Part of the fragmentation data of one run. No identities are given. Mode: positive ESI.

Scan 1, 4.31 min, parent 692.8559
267.144 (100), 295.138 (93), 120.078 (90), 676.355 (36), 227.098 (32), 326.164 (31), 394.205 (25), 268.147 (24), 296.142 (20), 351.197 (18)

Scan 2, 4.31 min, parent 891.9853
292.123 (100), 421.165 (68), 136.073 (66), 891.985 (60), 181.093 (36), 342.233 (36), 681.406 (30), 169.130 (23), 211.139 (21), 681.908 (20)

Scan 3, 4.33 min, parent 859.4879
859.487 (100), 258.103 (82), 230.109 (57), 169.130 (57), 731.441 (47), 197.124 (45), 730.940 (44), 850.987 (43), 850.483 (42), 437.195 (42)

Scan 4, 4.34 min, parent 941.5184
941.519 (100), 292.123 (53), 421.164 (45), 136.073 (26), 441.299 (18), 730.938 (17), 181.093 (16), 730.363 (16), 825.938 (15), 882.479 (14)

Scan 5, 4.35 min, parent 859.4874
258.103 (100), 859.484 (94), 169.130 (76), 197.124 (72), 230.109 (63), 159.087 (59), 231.166 (58), 211.141 (53), 437.194 (51), 441.300 (45)

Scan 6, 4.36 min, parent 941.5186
941.519 (100), 292.123 (69), 421.164 (55), 136.073 (40), 181.093 (25), 441.299 (23), 730.939 (21), 730.363 (20), 825.937 (19), 826.439 (17)

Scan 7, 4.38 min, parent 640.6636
136.073 (100), 181.093 (34), 292.124 (21), 169.129 (9), 137.076 (9), 275.098 (6), 86.096 (6), 182.096 (6), 147.040 (6), 421.165 (5)

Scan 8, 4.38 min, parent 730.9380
169.130 (100), 197.124 (67), 559.316 (24), 730.942 (24), 510.792 (22), 615.857 (21), 559.819 (20), 616.363 (20), 310.207 (20), 170.133 (17)

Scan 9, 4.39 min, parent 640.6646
136.073 (100), 181.094 (32), 292.123 (14), 169.130 (8), 137.076 (8), 147.042 (6), 86.095 (5), 421.168 (5), 119.045 (5), 197.126 (5)

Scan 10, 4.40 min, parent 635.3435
136.073 (100), 181.093 (37), 187.140 (26), 86.096 (15), 215.135 (12), 292.121 (12), 169.130 (11), 137.077 (10), 230.108 (9), 217.074 (8)

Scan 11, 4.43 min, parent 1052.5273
491.242 (100), 735.358 (92), 1052.527 (76), 736.361 (41), 326.165 (32), 492.245 (26), 806.394 (26), 227.098 (24), 570.282 (19), 562.292 (18)

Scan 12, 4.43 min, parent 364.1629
120.078 (100), 326.139 (38), 103.053 (22), 121.082 (8), 285.124 (7), 275.124 (6), 317.131 (5), 262.119 (5), 349.142 (5), 221.090 (4)

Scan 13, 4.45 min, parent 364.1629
120.078 (100), 326.138 (32), 103.052 (23), 317.131 (8), 221.089 (7), 222.099 (6), 121.080 (6), 262.118 (5), 284.131 (5), 283.074 (4)

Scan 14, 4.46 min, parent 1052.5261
491.242 (100), 735.357 (80), 1052.526 (52), 326.164 (37), 736.359 (35), 227.098 (30), 492.244 (25), 806.392 (21), 471.215 (18), 570.280 (17)

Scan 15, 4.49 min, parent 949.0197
307.123 (100), 279.128 (87), 949.018 (87), 436.164 (64), 441.301 (45), 730.939 (45), 197.125 (36), 731.441 (34), 169.130 (34), 745.364 (28)

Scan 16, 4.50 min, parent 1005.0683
1005.068 (100), 647.329 (59), 292.124 (49), 227.171 (48), 342.231 (40), 421.163 (36), 136.073 (34), 518.289 (27), 648.331 (25), 258.103 (22)

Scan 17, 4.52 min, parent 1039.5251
640.355 (100), 323.166 (56), 392.187 (52), 641.354 (38), 410.196 (36), 491.252 (36), 120.078 (31), 428.205 (22), 543.304 (20), 226.115 (20)

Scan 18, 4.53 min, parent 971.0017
491.208 (100), 583.314 (69), 638.338 (42), 166.049 (39), 265.114 (34), 296.191 (33), 584.317 (31), 227.098 (29), 245.123 (28), 455.258 (26)

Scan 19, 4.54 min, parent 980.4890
235.139 (100), 217.128 (84), 136.072 (79), 340.155 (74), 245.124 (57), 263.134 (54), 715.356 (50), 715.018 (41), 491.206 (37), 715.689 (34)

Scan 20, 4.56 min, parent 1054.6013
1054.602 (100), 647.329 (51), 292.123 (27), 421.165 (26), 227.171 (24), 441.299 (24), 518.288 (19), 648.332 (18), 136.073 (17), 534.246 (14)

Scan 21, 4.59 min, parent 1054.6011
1054.601 (100), 647.328 (61), 292.123 (38), 421.164 (34), 227.171 (31), 441.299 (30), 136.073 (24), 518.288 (23), 648.332 (22), 199.177 (19)

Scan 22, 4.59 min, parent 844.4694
342.232 (100), 187.140 (97), 215.134 (47), 211.140 (41), 183.145 (36), 343.234 (19), 844.467 (17), 431.207 (15), 245.181 (11), 188.143 (11)

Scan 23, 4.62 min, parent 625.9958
623.020 (100), 624.022 (19), 622.016 (18), 541.000 (9), 539.993 (5), 559.007 (4), 188.067 (3), 477.979 (3), 478.982 (3), 541.999 (2)

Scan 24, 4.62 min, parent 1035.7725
640.355 (100), 392.185 (58), 323.164 (40), 491.253 (35), 410.195 (33), 641.358 (32), 120.078 (23), 395.222 (17), 526.262 (16), 543.302 (15)

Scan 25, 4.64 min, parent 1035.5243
640.355 (100), 392.186 (56), 323.165 (41), 410.196 (37), 491.253 (36), 641.357 (32), 395.221 (21), 120.079 (20), 526.259 (18), 296.153 (15)

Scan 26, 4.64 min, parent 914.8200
583.313 (100), 475.212 (81), 653.350 (79), 227.098 (72), 453.237 (52), 326.165 (47), 340.154 (42), 638.340 (42), 584.315 (40), 342.175 (28)

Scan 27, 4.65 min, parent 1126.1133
475.213 (100), 583.312 (86), 227.098 (49), 326.165 (49), 638.335 (41), 635.845 (38), 1057.519 (37), 636.344 (36), 476.216 (34), 584.314 (33)

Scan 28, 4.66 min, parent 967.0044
583.313 (100), 475.213 (82), 227.098 (78), 326.165 (50), 455.256 (47), 638.339 (41), 342.174 (32), 584.316 (31), 235.140 (31), 263.134 (29)

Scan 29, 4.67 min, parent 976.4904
235.139 (100), 136.073 (78), 217.129 (69), 263.134 (63), 245.124 (54), 340.155 (46), 475.213 (38), 710.021 (36), 709.688 (34), 710.357 (29)

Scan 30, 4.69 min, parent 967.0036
583.313 (100), 475.213 (90), 227.098 (77), 638.339 (49), 326.166 (47), 197.124 (45), 136.072 (43), 455.257 (40), 584.316 (37), 169.130 (36)

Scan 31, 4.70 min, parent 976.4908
235.139 (100), 217.129 (80), 136.073 (75), 245.123 (64), 340.155 (63), 263.134 (54), 710.021 (43), 709.689 (34), 475.213 (29), 360.185 (29)

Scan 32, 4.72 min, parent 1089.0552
640.355 (100), 392.186 (48), 641.358 (38), 323.165 (35), 410.196 (33), 491.252 (32), 187.141 (25), 120.078 (18), 543.303 (14), 526.261 (14)

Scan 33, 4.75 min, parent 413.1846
120.078 (100), 399.671 (32), 335.148 (17), 358.153 (17), 400.170 (16), 103.052 (13), 121.082 (11), 326.143 (10), 287.125 (7), 390.665 (6)

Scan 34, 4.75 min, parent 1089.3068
640.355 (100), 392.186 (54), 323.165 (36), 491.253 (36), 641.358 (33), 410.196 (32), 187.140 (25), 526.259 (18), 543.303 (15), 395.221 (15)

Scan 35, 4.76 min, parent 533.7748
120.078 (100), 180.099 (64), 227.099 (52), 217.130 (40), 219.144 (40), 245.122 (23), 247.142 (23), 199.104 (20), 326.164 (14), 169.095 (11)

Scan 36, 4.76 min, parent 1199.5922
735.357 (100), 491.241 (90), 1199.591 (56), 736.361 (39), 326.165 (30), 709.357 (25), 806.394 (24), 465.242 (23), 394.204 (23), 295.139 (23)

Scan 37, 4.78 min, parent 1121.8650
601.323 (100), 602.327 (37), 441.300 (24), 730.940 (22), 197.124 (21), 261.155 (20), 1032.590 (19), 731.443 (18), 244.124 (18), 136.073 (17)

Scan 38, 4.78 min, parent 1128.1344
1128.134 (100), 261.154 (74), 374.238 (61), 794.394 (54), 601.324 (46), 441.300 (36), 602.327 (32), 233.160 (26), 537.297 (26), 795.398 (22)

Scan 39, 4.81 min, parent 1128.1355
601.323 (100), 602.326 (72), 244.124 (66), 374.238 (40), 1128.136 (40), 261.155 (36), 340.155 (33), 794.397 (28), 245.125 (28), 1032.590 (22)

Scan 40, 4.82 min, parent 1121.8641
601.323 (100), 602.325 (40), 244.124 (26), 197.124 (21), 1032.593 (19), 169.130 (17), 340.156 (14), 120.077 (13), 441.298 (13), 147.074 (13)

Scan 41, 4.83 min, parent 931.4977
231.166 (100), 143.115 (91), 649.311 (80), 136.072 (66), 649.812 (65), 233.124 (62), 779.383 (60), 722.844 (58), 613.789 (58), 171.109 (56)

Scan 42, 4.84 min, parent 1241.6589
441.300 (100), 1151.675 (92), 1131.556 (87), 864.435 (79), 730.939 (77), 731.441 (74), 1131.052 (73), 920.978 (70), 1132.059 (69), 1241.662 (68)

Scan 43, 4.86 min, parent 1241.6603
441.300 (100), 864.433 (98), 1151.673 (98), 649.312 (97), 1131.557 (94), 734.360 (90), 730.940 (89), 1131.055 (86), 807.896 (79), 864.936 (79)

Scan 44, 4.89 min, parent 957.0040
475.214 (100), 583.313 (98), 227.098 (79), 340.156 (69), 326.164 (52), 455.257 (41), 638.339 (38), 584.317 (36), 342.176 (32), 453.238 (32)

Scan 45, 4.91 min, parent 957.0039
583.314 (100), 475.213 (94), 227.098 (87), 340.155 (69), 326.165 (51), 638.341 (45), 455.257 (39), 342.174 (39), 584.317 (36), 226.114 (35)

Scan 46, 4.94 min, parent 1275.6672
475.214 (100), 583.313 (68), 227.098 (41), 326.165 (40), 1057.521 (36), 638.339 (35), 1032.586 (26), 457.258 (25), 476.217 (24), 584.316 (23)

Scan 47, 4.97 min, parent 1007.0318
583.312 (100), 475.214 (99), 227.098 (79), 300.188 (55), 340.156 (49), 638.341 (44), 326.163 (44), 453.238 (42), 201.118 (35), 463.249 (32)

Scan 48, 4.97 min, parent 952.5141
340.155 (100), 583.314 (90), 227.097 (88), 457.256 (76), 326.166 (55), 638.339 (47), 455.257 (44), 226.115 (41), 584.316 (40), 217.130 (38)

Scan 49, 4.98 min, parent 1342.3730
475.214 (100), 583.314 (59), 1057.521 (41), 326.165 (33), 227.098 (31), 1032.590 (26), 638.341 (24), 1058.524 (23), 584.314 (22), 476.216 (21)

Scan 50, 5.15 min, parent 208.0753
165.021 (100), 208.075 (73), 178.030 (54), 192.045 (21), 193.050 (18), 165.993 (8), 166.022 (6), 130.997 (5), 137.029 (4), 176.051 (4)

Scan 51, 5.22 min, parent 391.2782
355.257 (100), 213.160 (29), 356.260 (21), 147.114 (14), 159.114 (14), 161.130 (13), 133.098 (12), 145.099 (12), 199.146 (11), 119.083 (9)

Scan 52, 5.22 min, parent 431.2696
431.270 (100), 355.258 (44), 429.224 (22), 411.214 (21), 356.260 (20), 393.203 (11), 412.215 (6), 357.262 (5), 147.113 (4), 199.144 (4)

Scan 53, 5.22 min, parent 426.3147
355.257 (100), 356.261 (24), 411.213 (11), 213.160 (6), 373.266 (6), 159.113 (6), 245.148 (5), 393.204 (5), 227.176 (4), 147.114 (4)

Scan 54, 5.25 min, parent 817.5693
355.257 (100), 373.267 (54), 356.261 (31), 374.271 (13), 409.250 (6), 337.251 (4), 357.263 (3), 245.151 (3)

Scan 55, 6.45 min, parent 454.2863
313.269 (100), 314.273 (21), 282.275 (19), 155.007 (6), 351.175 (4), 95.085 (3), 337.198 (3), 283.280 (3)

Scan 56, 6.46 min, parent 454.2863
313.270 (100), 314.273 (22), 282.276 (12), 335.186 (7), 185.129 (7), 283.279 (5)

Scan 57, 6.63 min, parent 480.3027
339.286 (100), 340.288 (28), 308.290 (18), 309.297 (5), 173.020 (3), 81.070 (3), 98.984 (3), 95.083 (3), 109.103 (3), 155.009 (3)

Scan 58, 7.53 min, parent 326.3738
326.375 (100), 186.219 (22), 184.203 (4)

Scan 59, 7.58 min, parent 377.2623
337.200 (100), 377.261 (97), 130.999 (80), 338.205 (53), 149.011 (52), 319.191 (38), 320.192 (26), 112.027 (16), 95.083 (15), 223.045 (14)

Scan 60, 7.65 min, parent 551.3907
374.254 (100), 337.201 (58), 374.756 (55), 197.117 (42), 319.191 (32), 131.000 (21), 206.122 (17), 243.140 (14), 375.256 (13), 149.010 (12)

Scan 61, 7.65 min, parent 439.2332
337.201 (100), 319.191 (60), 338.204 (22), 320.192 (11), 355.211 (11), 321.200 (5)

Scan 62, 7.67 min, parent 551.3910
374.253 (100), 374.756 (64), 337.202 (60), 197.117 (49), 319.191 (35), 206.123 (31), 131.000 (24), 149.010 (19), 375.256 (17), 243.140 (17)

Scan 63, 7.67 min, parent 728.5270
377.262 (100), 374.254 (40), 374.756 (21), 378.266 (18), 197.117 (7), 375.258 (7), 374.295 (5), 337.202 (4), 319.187 (4), 206.123 (4)

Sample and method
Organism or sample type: Mus musculus
Acquired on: impact
Study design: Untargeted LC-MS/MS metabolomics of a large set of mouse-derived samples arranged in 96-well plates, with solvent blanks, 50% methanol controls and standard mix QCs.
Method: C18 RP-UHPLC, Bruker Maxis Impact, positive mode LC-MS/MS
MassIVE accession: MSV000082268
